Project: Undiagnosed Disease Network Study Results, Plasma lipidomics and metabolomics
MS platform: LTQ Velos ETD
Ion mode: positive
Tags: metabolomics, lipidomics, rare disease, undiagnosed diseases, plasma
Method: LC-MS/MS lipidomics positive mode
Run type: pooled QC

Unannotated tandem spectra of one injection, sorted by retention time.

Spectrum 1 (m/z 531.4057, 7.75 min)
> (104.1069 41)
> (105.1102 13)
> (124.9997 2)
> (184.0736 100)
> (185.0772 35)
> (186.0779 20)
> (258.1094 1)
> (259.1135 1)
> (347.3355 1)
> (348.3393 2)
> (512.3934 5)
> (513.3953 8)

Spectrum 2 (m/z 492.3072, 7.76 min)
> (146.9820 25)
> (176.9924 1)
> (345.3277 1)
> (346.3337 16)
> (368.3148 1)
> (431.1874 1)
> (448.2824 3)
> (449.1978 2)
> (492.3080 100)

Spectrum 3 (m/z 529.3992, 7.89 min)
> (104.1070 38)
> (105.1102 8)
> (125.0001 1)
> (184.0736 100)
> (185.0773 21)
> (258.1114 1)
> (347.3383 2)
> (512.3930 11)

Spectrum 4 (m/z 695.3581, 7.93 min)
> (267.3020 8)
> (321.2662 8)
> (349.2756 8)
> (365.2639 9)
> (379.1165 7)
> (393.0397 8)
> (441.2229 6)
> (521.3933 7)
> (549.3938 11)
> (563.4656 10)
> (565.3380 26)
> (581.4127 7)
> (597.3618 9)
> (599.1595 10)
> (620.5928 8)
> (634.1003 7)
> (635.5250 12)
> (637.4324 9)
> (638.5110 6)
> (639.4244 8)
> (651.2683 11)
> (656.8690 7)
> (658.8562 8)
> (659.6142 8)
> (663.5631 11)
> (677.4694 31)
> (686.7281 100)
> (687.3384 6)

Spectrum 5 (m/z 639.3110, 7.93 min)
> (147.1171 1)
> (337.0240 3)
> (338.0277 3)
> (339.0292 2)
> (393.0872 6)
> (394.0902 9)
> (395.0926 7)
> (470.1208 2)
> (471.1247 3)
> (525.1793 3)
> (526.1847 16)
> (527.1874 31)
> (581.2454 3)
> (582.2468 30)
> (583.2500 100)
> (639.3126 16)

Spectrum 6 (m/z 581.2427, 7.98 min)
> (469.1553 2)
> (525.3064 100)
> (526.0801 38)

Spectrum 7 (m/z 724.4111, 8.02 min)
> (309.1934 12)
> (369.2585 11)
> (465.5139 12)
> (479.4114 17)
> (493.0867 12)
> (518.3909 15)
> (533.2195 13)
> (552.7506 11)
> (565.3874 12)
> (577.5026 11)
> (593.4782 17)
> (594.4956 22)
> (634.4202 11)
> (635.4781 15)
> (636.5424 19)
> (638.4042 21)
> (643.9368 11)
> (649.5371 18)
> (663.4689 13)
> (664.3950 30)
> (665.5414 18)
> (678.6419 15)
> (689.5565 25)
> (693.7618 13)
> (705.4629 21)
> (706.5837 100)
> (707.5314 54)
> (716.3173 16)

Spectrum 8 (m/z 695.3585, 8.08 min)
> (267.1899 30)
> (351.2314 43)
> (365.2977 41)
> (379.1516 27)
> (451.3903 42)
> (465.3249 31)
> (477.3276 27)
> (483.0961 28)
> (491.3122 46)
> (493.4432 32)
> (495.2728 35)
> (505.3807 26)
> (549.2814 39)
> (565.3500 66)
> (579.2300 26)
> (581.0342 50)
> (607.4860 62)
> (634.4069 44)
> (635.3499 97)
> (637.6069 30)
> (639.3281 38)
> (659.5922 30)
> (663.3326 26)
> (667.4548 27)
> (676.4770 28)
> (677.4749 91)
> (678.4819 71)
> (686.9222 100)

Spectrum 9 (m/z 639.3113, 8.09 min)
> (147.1162 1)
> (337.0242 4)
> (338.0284 4)
> (339.0297 4)
> (393.0864 5)
> (394.0898 11)
> (395.0912 8)
> (470.1219 3)
> (471.1238 3)
> (525.1556 1)
> (526.1855 16)
> (527.1872 34)
> (582.2462 19)
> (583.2497 100)
> (639.3126 12)

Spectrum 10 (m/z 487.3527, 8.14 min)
> (346.3683 22)
> (426.3552 3)
> (429.3476 1)
> (431.3016 3)
> (443.3322 1)
> (451.4299 1)
> (469.4020 100)
> (470.0947 4)

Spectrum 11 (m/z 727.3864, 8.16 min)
> (369.1835 10)
> (391.3655 1)
> (455.6832 1)
> (557.2061 4)
> (613.2700 33)
> (614.2783 4)
> (669.3322 100)
> (670.3376 13)
> (688.1347 1)
> (727.3848 40)

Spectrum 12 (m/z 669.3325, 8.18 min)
> (147.1173 1)
> (175.0162 1)
> (181.0266 22)
> (189.0317 4)
> (227.0476 4)
> (231.0787 1)
> (239.0477 1)
> (241.0632 2)
> (245.0945 8)
> (257.0583 2)
> (283.1104 13)
> (295.1104 2)
> (297.1260 2)
> (313.1208 33)
> (314.1245 2)
> (327.1367 2)
> (339.1729 3)
> (353.1891 3)
> (369.1835 100)
> (370.1870 8)
> (383.1992 3)
> (501.1452 4)
> (557.2084 51)
> (558.2108 6)
> (613.2711 75)
> (614.2748 11)
> (669.3334 30)

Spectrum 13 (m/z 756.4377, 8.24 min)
> (101.0577 2)
> (102.0670 2)
> (119.0405 2)
> (133.0861 11)
> (137.8422 2)
> (177.1124 4)
> (184.0738 5)
> (197.0712 2)
> (236.8694 2)
> (249.7336 2)
> (250.1347 2)
> (313.1192 3)
> (317.7841 2)
> (369.1823 10)
> (396.9241 2)
> (451.3221 2)
> (457.1624 2)
> (491.7797 3)
> (515.3075 2)
> (557.2130 5)
> (598.4037 3)
> (613.2697 44)
> (669.3325 100)
> (670.3453 3)
> (672.5537 2)
> (756.4390 12)

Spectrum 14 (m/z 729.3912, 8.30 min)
> (351.1051 1)
> (367.1580 1)
> (427.1025 1)
> (541.2191 1)
> (599.4072 2)
> (631.4669 2)
> (641.4733 2)
> (669.2919 11)
> (670.4211 65)
> (671.4345 100)
> (685.6534 2)
> (711.4789 6)

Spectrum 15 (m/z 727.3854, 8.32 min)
> (164.0871 3)
> (182.9400 2)
> (184.1572 3)
> (212.9164 3)
> (258.1703 3)
> (265.8920 3)
> (271.7865 3)
> (336.3739 3)
> (369.1821 9)
> (451.7003 3)
> (557.2020 4)
> (558.8088 3)
> (613.2697 33)
> (669.3320 100)
> (727.3862 43)

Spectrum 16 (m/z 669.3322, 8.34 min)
> (181.0263 4)
> (245.0942 3)
> (283.1101 4)
> (313.1205 10)
> (339.1725 2)
> (353.1887 1)
> (369.1831 56)
> (383.1988 2)
> (501.1456 1)
> (557.2078 30)
> (613.2701 100)
> (669.3325 85)

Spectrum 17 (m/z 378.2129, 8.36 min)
> (85.0530 5)
> (95.1243 9)
> (97.0569 19)
> (99.0371 30)
> (101.0312 13)
> (109.0805 5)
> (111.1156 13)
> (113.0867 13)
> (115.0581 25)
> (123.1243 13)
> (139.0436 5)
> (141.0564 14)
> (142.1329 7)
> (155.1572 6)
> (156.9960 25)
> (171.1201 6)
> (195.1292 12)
> (196.1483 12)
> (248.1741 12)
> (316.3336 5)
> (318.2859 39)
> (319.2166 100)
> (320.2936 10)
> (333.3329 6)
> (336.3752 6)
> (343.2533 13)
> (360.3448 53)
> (361.2772 48)

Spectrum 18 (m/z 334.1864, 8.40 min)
> (97.0698 20)
> (99.0988 10)
> (109.1220 18)
> (111.1194 12)
> (113.0660 15)
> (115.0780 20)
> (123.1434 11)
> (125.1302 7)
> (127.1332 6)
> (131.0037 10)
> (141.1286 10)
> (149.0815 8)
> (151.1867 8)
> (153.1144 6)
> (155.0697 7)
> (157.0681 10)
> (167.0448 13)
> (169.0972 23)
> (171.0528 26)
> (187.1524 5)
> (204.2014 8)
> (215.1704 22)
> (257.1891 6)
> (274.1949 15)
> (275.1697 10)
> (299.2002 18)
> (316.2583 41)
> (317.2775 100)

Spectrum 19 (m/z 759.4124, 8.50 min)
> (123.0417 1)
> (133.0864 1)
> (184.0735 7)
> (189.0325 1)
> (241.0628 5)
> (245.0942 8)
> (283.2640 1)
> (284.2672 1)
> (299.0642 1)
> (301.1554 3)
> (371.1976 6)
> (401.2091 100)
> (419.8522 3)
> (420.8518 2)
> (478.8659 13)
> (479.8685 12)
> (480.8720 2)
> (579.0426 2)
> (580.0509 1)
> (582.0643 1)
> (639.0582 3)
> (641.0787 1)
> (645.2967 2)
> (700.0861 6)
> (701.3591 51)
> (759.4056 4)

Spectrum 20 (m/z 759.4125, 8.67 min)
> (123.0418 3)
> (133.0862 11)
> (177.1125 3)
> (181.0824 2)
> (184.0736 20)
> (185.0767 2)
> (195.1000 2)
> (221.0865 2)
> (241.0628 7)
> (245.0938 8)
> (253.1025 2)
> (281.0566 2)
> (283.2636 67)
> (284.2668 37)
> (301.1572 3)
> (355.0723 2)
> (359.0262 2)
> (371.1969 6)
> (372.8358 2)
> (401.2090 100)
> (415.0286 2)
> (575.8144 2)
> (578.2968 2)
> (587.8402 2)
> (639.3542 2)
> (645.2997 2)
> (701.3588 48)
> (759.4102 4)

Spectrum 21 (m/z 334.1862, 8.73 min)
> (97.1319 22)
> (99.1242 15)
> (101.0950 32)
> (111.1296 9)
> (113.1216 19)
> (115.0949 24)
> (131.0322 7)
> (148.9531 18)
> (151.1924 5)
> (152.0662 7)
> (155.1492 6)
> (157.1137 14)
> (167.1783 10)
> (169.1062 23)
> (171.1576 27)
> (204.1852 5)
> (215.2049 20)
> (243.2363 6)
> (257.0636 6)
> (260.2038 5)
> (271.1754 9)
> (274.2698 19)
> (276.1508 6)
> (292.2412 8)
> (298.2092 10)
> (299.2068 14)
> (316.2170 70)
> (317.1292 100)

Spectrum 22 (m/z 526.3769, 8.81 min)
> (124.9978 2)
> (184.1140 72)
> (185.0802 30)
> (186.0831 19)
> (283.2815 1)
> (327.2551 2)
> (506.4634 4)
> (507.4451 28)
> (508.4483 100)
> (509.4315 17)

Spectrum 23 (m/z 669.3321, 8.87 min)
> (175.0159 1)
> (181.0263 18)
> (189.0314 3)
> (227.0472 4)
> (231.0785 1)
> (239.0463 1)
> (241.0629 1)
> (245.0942 8)
> (257.0575 2)
> (283.1097 12)
> (295.1096 1)
> (297.1255 2)
> (313.1203 32)
> (327.1367 1)
> (339.1727 3)
> (353.1882 3)
> (369.1829 100)
> (383.1988 3)
> (501.1447 4)
> (557.2075 56)
> (613.2698 93)
> (669.3321 41)

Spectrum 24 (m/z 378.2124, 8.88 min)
> (85.1049 8)
> (93.0957 8)
> (97.0694 33)
> (99.1071 38)
> (109.1225 9)
> (111.0675 23)
> (113.1193 32)
> (123.0841 23)
> (127.1291 7)
> (137.1238 7)
> (157.0130 38)
> (179.1437 8)
> (181.0044 8)
> (195.0981 13)
> (196.2216 9)
> (230.9855 8)
> (248.1739 25)
> (271.3170 6)
> (290.2639 9)
> (316.2394 7)
> (318.1148 24)
> (319.2395 7)
> (320.2911 10)
> (342.2093 12)
> (343.2800 20)
> (359.4222 25)
> (360.2921 100)
> (361.1942 93)

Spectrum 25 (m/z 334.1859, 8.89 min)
> (101.1000 33)
> (111.1036 13)
> (113.1006 20)
> (115.1152 31)
> (121.1086 7)
> (123.1429 13)
> (125.1652 7)
> (127.1025 10)
> (131.0410 14)
> (141.1239 12)
> (149.0579 18)
> (151.0918 10)
> (155.0658 8)
> (157.1643 24)
> (167.1695 12)
> (169.1945 36)
> (171.0948 35)
> (192.1132 7)
> (215.1977 24)
> (257.2037 15)
> (274.1894 21)
> (289.3409 7)
> (290.1631 10)
> (298.2948 7)
> (299.1834 20)
> (306.1713 10)
> (316.2167 78)
> (317.1824 100)

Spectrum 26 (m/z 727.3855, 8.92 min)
> (265.1235 16)
> (311.1804 23)
> (351.2680 16)
> (353.2606 16)
> (397.2919 18)
> (425.2480 21)
> (469.2930 15)
> (483.4053 21)
> (497.3898 16)
> (553.3388 29)
> (569.3100 17)
> (581.2084 17)
> (595.4413 16)
> (597.3282 74)
> (629.4786 27)
> (639.4475 40)
> (651.4019 20)
> (653.3738 17)
> (667.3532 100)
> (668.5830 18)
> (669.4118 65)
> (683.5584 24)
> (691.4081 20)
> (692.5864 20)
> (708.7640 32)
> (709.4665 75)
> (710.5568 30)
> (718.7794 29)

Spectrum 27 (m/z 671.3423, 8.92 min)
> (181.0262 35)
> (182.0292 7)
> (189.0307 3)
> (190.0370 3)
> (197.0573 5)
> (227.0474 4)
> (245.0939 10)
> (246.0969 4)
> (257.0564 3)
> (283.1090 9)
> (283.2639 9)
> (284.1131 11)
> (313.1199 27)
> (314.1235 29)
> (315.1265 11)
> (363.1715 10)
> (369.1826 67)
> (370.1862 98)
> (371.1888 54)
> (419.2328 5)
> (502.1473 4)
> (557.2076 10)
> (558.2104 51)
> (559.2124 49)
> (575.3510 5)
> (613.2714 8)
> (614.2723 61)
> (615.2760 100)

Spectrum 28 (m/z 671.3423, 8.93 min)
> (197.1253 2)
> (283.3087 13)
> (284.3052 4)
> (369.2513 5)
> (370.2462 6)
> (371.2469 2)
> (415.2609 1)
> (419.3759 1)
> (475.4260 3)
> (557.3314 2)
> (558.3092 5)
> (559.3073 3)
> (575.4566 16)
> (583.3551 2)
> (593.4493 34)
> (613.4936 16)
> (614.3986 100)
> (615.3543 74)
> (621.4261 9)
> (639.4355 18)
> (653.5516 43)
> (654.5865 24)

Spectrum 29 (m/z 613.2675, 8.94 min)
> (123.0418 1)
> (175.0157 2)
> (181.0263 8)
> (189.0314 5)
> (227.0476 5)
> (231.0792 1)
> (239.0476 2)
> (241.0628 2)
> (245.0941 8)
> (257.0580 2)
> (283.1098 13)
> (297.1255 3)
> (313.1203 100)
> (327.1359 3)
> (353.1888 2)
> (369.1830 27)
> (383.1976 2)
> (501.1443 9)
> (557.2074 82)
> (613.2698 37)

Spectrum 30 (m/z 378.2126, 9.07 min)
> (95.1042 11)
> (97.0814 42)
> (99.1311 51)
> (101.0741 24)
> (109.1415 9)
> (111.0915 18)
> (113.1246 24)
> (115.0307 33)
> (123.1464 32)
> (137.1782 8)
> (139.1267 16)
> (141.1159 18)
> (142.0938 9)
> (155.0600 15)
> (157.0958 51)
> (191.1132 7)
> (195.2267 16)
> (231.1875 7)
> (247.2350 8)
> (248.1813 20)
> (301.2422 9)
> (318.0113 19)
> (319.1858 13)
> (332.2758 10)
> (343.2612 25)
> (359.3724 16)
> (360.3043 100)
> (361.2993 88)

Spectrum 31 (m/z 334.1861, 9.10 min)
> (101.1291 35)
> (109.0646 15)
> (111.1298 9)
> (113.1553 22)
> (115.1538 15)
> (123.1428 7)
> (149.1649 11)
> (157.0701 15)
> (167.1483 13)
> (169.1468 22)
> (171.0598 17)
> (187.1119 8)
> (201.2483 10)
> (203.2346 8)
> (204.1704 10)
> (215.2526 30)
> (229.0727 6)
> (257.1369 7)
> (259.2126 7)
> (267.2251 14)
> (274.2638 18)
> (288.3439 9)
> (289.3524 7)
> (292.3144 6)
> (298.2017 10)
> (299.2205 37)
> (316.3033 76)
> (317.1761 100)

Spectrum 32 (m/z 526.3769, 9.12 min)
> (184.0735 28)
> (185.0685 10)
> (186.0660 3)
> (506.5974 4)
> (507.4235 100)
> (508.4058 72)
> (526.3755 4)

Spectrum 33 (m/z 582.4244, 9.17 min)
> (283.2444 18)
> (524.4348 38)
> (526.3649 1)
> (563.7919 1)
> (565.4155 100)
> (582.4238 4)

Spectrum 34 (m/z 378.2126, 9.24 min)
> (85.1126 6)
> (95.1302 11)
> (99.0323 38)
> (101.1349 18)
> (109.1275 6)
> (111.1472 19)
> (113.0302 22)
> (115.1248 45)
> (123.1579 18)
> (131.0428 7)
> (137.1211 15)
> (139.1405 10)
> (141.0421 22)
> (142.0820 11)
> (153.0979 6)
> (155.1194 11)
> (157.0948 38)
> (171.1990 8)
> (191.1885 8)
> (195.1676 9)
> (248.2227 34)
> (315.2764 6)
> (318.2131 18)
> (342.3229 16)
> (343.2011 18)
> (360.2417 98)
> (361.1617 100)
> (369.3092 6)

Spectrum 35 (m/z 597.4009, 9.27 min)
> (203.1534 2)
> (219.1508 100)
> (523.7863 2)
> (524.3958 4)
> (578.5001 2)
> (579.7584 11)
> (580.3909 16)

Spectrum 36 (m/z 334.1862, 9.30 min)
> (95.0719 8)
> (97.0358 28)
> (99.1367 17)
> (101.1390 34)
> (109.1021 7)
> (111.1057 8)
> (113.0682 24)
> (115.0766 18)
> (123.1177 11)
> (141.1001 7)
> (149.1101 14)
> (155.1263 8)
> (157.0286 24)
> (167.0564 15)
> (169.1614 17)
> (171.1146 28)
> (187.1691 8)
> (204.2293 15)
> (215.0433 30)
> (257.1900 8)
> (270.8738 9)
> (274.2368 11)
> (288.3298 7)
> (291.2856 8)
> (299.1997 19)
> (306.2979 12)
> (316.1895 75)
> (317.1111 100)

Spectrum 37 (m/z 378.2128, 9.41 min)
> (101.1304 14)
> (109.1223 11)
> (111.1455 16)
> (113.0448 23)
> (121.1375 8)
> (123.0755 16)
> (141.1627 19)
> (142.1758 13)
> (151.1601 8)
> (155.1286 7)
> (157.1618 39)
> (159.0830 6)
> (169.1668 7)
> (171.1633 7)
> (231.0331 9)
> (233.1692 5)
> (248.2362 27)
> (265.3277 6)
> (289.2782 12)
> (290.2826 11)
> (315.3127 7)
> (316.1824 8)
> (318.2772 13)
> (319.3413 8)
> (334.3756 6)
> (343.2563 15)
> (360.3751 100)
> (361.3004 90)

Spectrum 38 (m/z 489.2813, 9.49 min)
> (123.0497 6)
> (179.1127 4)
> (255.2401 7)
> (283.1380 5)
> (317.1779 4)
> (327.1837 4)
> (346.9169 6)
> (357.1485 5)
> (359.2529 9)
> (373.2069 5)
> (377.2487 6)
> (385.1315 5)
> (389.3865 6)
> (401.1963 17)
> (413.4249 7)
> (415.2599 5)
> (427.2898 4)
> (429.0934 19)
> (431.3219 9)
> (443.3892 7)
> (445.3798 20)
> (453.3622 9)
> (454.3106 9)
> (457.3387 6)
> (461.4016 4)
> (471.4009 100)
> (472.3049 37)
> (480.7506 35)

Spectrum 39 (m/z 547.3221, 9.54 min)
> (303.2318 4)
> (329.2490 4)
> (341.1064 6)
> (359.0953 4)
> (361.2459 4)
> (401.2282 4)
> (403.2138 5)
> (405.3296 7)
> (415.3257 4)
> (417.3090 17)
> (431.3755 4)
> (433.4216 6)
> (443.3531 5)
> (447.1584 6)
> (459.3172 11)
> (471.2810 6)
> (473.3857 5)
> (485.5108 6)
> (487.3387 43)
> (488.3479 12)
> (489.3256 15)
> (501.4318 6)
> (503.2252 13)
> (511.4165 10)
> (512.3169 12)
> (528.5815 25)
> (529.4554 100)
> (530.4479 31)

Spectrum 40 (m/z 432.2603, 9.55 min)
> (123.1537 4)
> (165.0971 3)
> (166.1366 3)
> (167.1347 3)
> (261.0578 3)
> (263.2999 3)
> (275.2502 3)
> (283.3496 5)
> (289.2886 3)
> (303.2687 3)
> (313.3341 2)
> (319.2237 3)
> (321.3419 6)
> (329.1632 3)
> (333.2847 4)
> (345.1952 7)
> (359.3497 4)
> (371.2748 4)
> (373.2346 11)
> (375.2675 6)
> (387.3835 8)
> (389.2704 4)
> (397.3279 10)
> (398.3229 5)
> (401.4016 5)
> (405.4868 3)
> (415.4064 100)
> (416.2771 34)

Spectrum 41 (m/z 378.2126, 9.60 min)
> (85.0656 9)
> (97.0850 19)
> (99.1231 41)
> (101.0837 14)
> (111.1441 14)
> (113.1424 18)
> (115.1460 20)
> (123.1240 18)
> (125.1149 6)
> (139.1615 8)
> (155.1462 11)
> (157.2069 23)
> (159.1740 7)
> (191.2030 6)
> (231.1879 6)
> (248.1942 16)
> (290.2724 13)
> (302.2591 7)
> (316.2839 7)
> (318.3748 9)
> (319.2599 7)
> (320.3219 8)
> (332.3367 7)
> (342.3002 9)
> (343.3379 18)
> (359.3752 18)
> (360.3300 100)
> (361.3128 68)

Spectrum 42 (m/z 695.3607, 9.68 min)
> (184.1176 27)
> (309.1778 17)
> (349.2598 25)
> (365.2558 30)
> (377.2522 22)
> (409.3467 18)
> (421.3237 18)
> (435.3110 20)
> (451.3366 31)
> (453.2622 20)
> (463.3933 17)
> (477.2450 23)
> (509.2873 21)
> (521.3225 21)
> (549.3335 25)
> (563.4476 20)
> (565.3885 66)
> (575.5976 38)
> (597.2658 20)
> (607.4733 28)
> (621.5362 35)
> (635.4296 75)
> (636.5204 17)
> (637.5157 42)
> (676.7682 35)
> (677.5521 100)
> (678.4891 28)
> (686.7427 35)

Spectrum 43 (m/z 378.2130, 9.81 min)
> (85.0943 13)
> (95.0658 20)
> (99.0873 51)
> (101.0779 21)
> (109.1420 11)
> (111.1020 27)
> (112.9761 47)
> (115.0329 39)
> (123.1574 25)
> (125.0172 14)
> (141.0809 28)
> (157.1785 42)
> (158.9316 11)
> (195.1996 12)
> (231.1234 11)
> (248.0867 23)
> (272.2460 10)
> (290.2891 15)
> (311.2355 11)
> (318.2002 30)
> (320.2815 18)
> (333.9937 14)
> (337.3421 11)
> (342.1508 19)
> (343.1836 37)
> (359.3641 36)
> (360.2536 90)
> (361.1642 100)

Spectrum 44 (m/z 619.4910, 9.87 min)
> (337.2876 4)
> (338.3103 2)
> (339.2825 100)
> (387.0119 2)
> (489.4004 2)
> (559.4919 2)
> (561.3656 2)
> (601.2809 7)
> (602.3329 2)

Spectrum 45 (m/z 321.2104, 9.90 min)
> (123.1315 6)
> (191.1178 6)
> (193.2147 7)
> (221.1790 6)
> (233.1331 15)
> (259.2881 6)
> (261.1113 23)
> (263.1745 16)
> (275.2640 16)
> (277.0869 6)
> (279.1699 11)
> (285.1839 15)
> (293.1989 6)
> (303.2117 100)
> (304.0681 11)

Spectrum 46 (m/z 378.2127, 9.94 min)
> (85.0572 7)
> (97.1266 34)
> (99.0587 48)
> (101.0783 16)
> (109.0297 9)
> (111.0050 13)
> (113.1127 34)
> (115.1381 30)
> (129.1040 7)
> (137.1110 8)
> (139.0585 12)
> (141.1577 15)
> (142.1067 12)
> (153.1684 8)
> (157.0637 35)
> (158.9886 7)
> (195.1559 8)
> (248.1904 23)
> (301.2532 9)
> (311.3637 7)
> (318.2322 15)
> (320.3470 8)
> (332.2784 7)
> (337.2096 9)
> (343.1711 18)
> (359.4212 26)
> (360.3387 100)
> (361.2865 85)

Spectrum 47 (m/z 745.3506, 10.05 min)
> (97.0658 3)
> (121.1023 3)
> (123.0416 9)
> (133.0860 18)
> (137.0562 4)
> (137.9126 3)
> (177.1126 5)
> (181.0847 4)
> (184.0735 100)
> (185.0777 6)
> (195.0994 9)
> (237.1087 5)
> (251.1284 3)
> (253.1401 3)
> (255.1191 4)
> (288.8605 3)
> (295.1496 5)
> (327.1822 3)
> (387.1484 5)
> (426.4064 3)
> (504.5867 2)
> (562.4175 5)
> (575.1746 7)
> (631.2356 46)
> (632.2339 5)
> (686.3995 5)
> (687.2982 61)
> (688.2976 9)

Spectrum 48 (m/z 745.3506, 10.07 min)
> (184.0944 10)
> (297.2067 2)
> (313.3633 2)
> (369.1871 2)
> (397.3085 3)
> (439.2741 2)
> (441.1490 3)
> (455.3097 2)
> (469.3215 3)
> (501.3188 3)
> (503.4096 2)
> (515.4973 3)
> (555.4387 2)
> (585.4300 2)
> (615.3665 10)
> (641.5021 2)
> (657.4221 5)
> (671.5521 4)
> (684.6914 4)
> (685.5327 15)
> (687.3251 100)
> (701.4329 3)
> (709.5218 3)
> (710.5616 3)
> (713.4976 2)
> (726.5176 5)
> (727.6541 63)
> (728.6384 18)

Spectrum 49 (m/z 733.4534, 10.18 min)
> (361.3252 7)
> (457.2416 8)
> (489.4276 7)
> (529.4107 9)
> (559.3298 9)
> (589.1623 8)
> (603.4269 26)
> (604.4336 22)
> (631.2278 9)
> (633.5809 8)
> (635.5226 73)
> (645.5605 17)
> (657.4483 7)
> (659.5214 13)
> (660.5054 25)
> (671.6053 10)
> (673.4017 51)
> (674.4285 15)
> (675.4288 22)
> (687.5298 9)
> (688.3817 17)
> (689.4594 11)
> (697.4826 13)
> (698.4886 26)
> (714.8619 8)
> (715.5812 62)
> (716.5361 100)
> (724.8286 11)

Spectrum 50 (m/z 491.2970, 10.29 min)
> (111.1203 7)
> (113.1160 7)
> (115.1346 6)
> (123.1288 10)
> (157.1590 9)
> (215.2307 4)
> (319.2598 6)
> (361.3239 4)
> (362.2618 27)
> (403.3233 3)
> (404.2585 5)
> (415.3018 5)
> (417.4022 5)
> (418.3367 8)
> (429.3154 9)
> (431.6922 6)
> (432.4138 24)
> (433.3771 5)
> (434.3775 5)
> (447.3325 4)
> (448.3712 5)
> (456.4852 6)
> (457.2315 20)
> (474.4484 100)
> (475.2619 50)
> (477.0208 4)
> (483.3246 6)
> (484.0186 7)

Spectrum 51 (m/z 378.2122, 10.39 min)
> (93.0364 9)
> (97.0741 48)
> (99.1252 64)
> (101.0920 26)
> (109.1323 8)
> (111.1186 20)
> (113.0307 33)
> (115.0788 33)
> (123.0740 27)
> (137.1341 16)
> (141.1612 24)
> (157.0161 46)
> (231.2829 9)
> (248.1849 30)
> (262.1583 10)
> (290.3011 9)
> (317.1812 8)
> (318.3319 18)
> (320.2672 11)
> (327.0760 13)
> (332.3203 13)
> (341.2839 11)
> (342.3049 9)
> (343.2492 13)
> (350.3444 8)
> (359.3280 25)
> (360.2820 100)
> (361.2148 87)
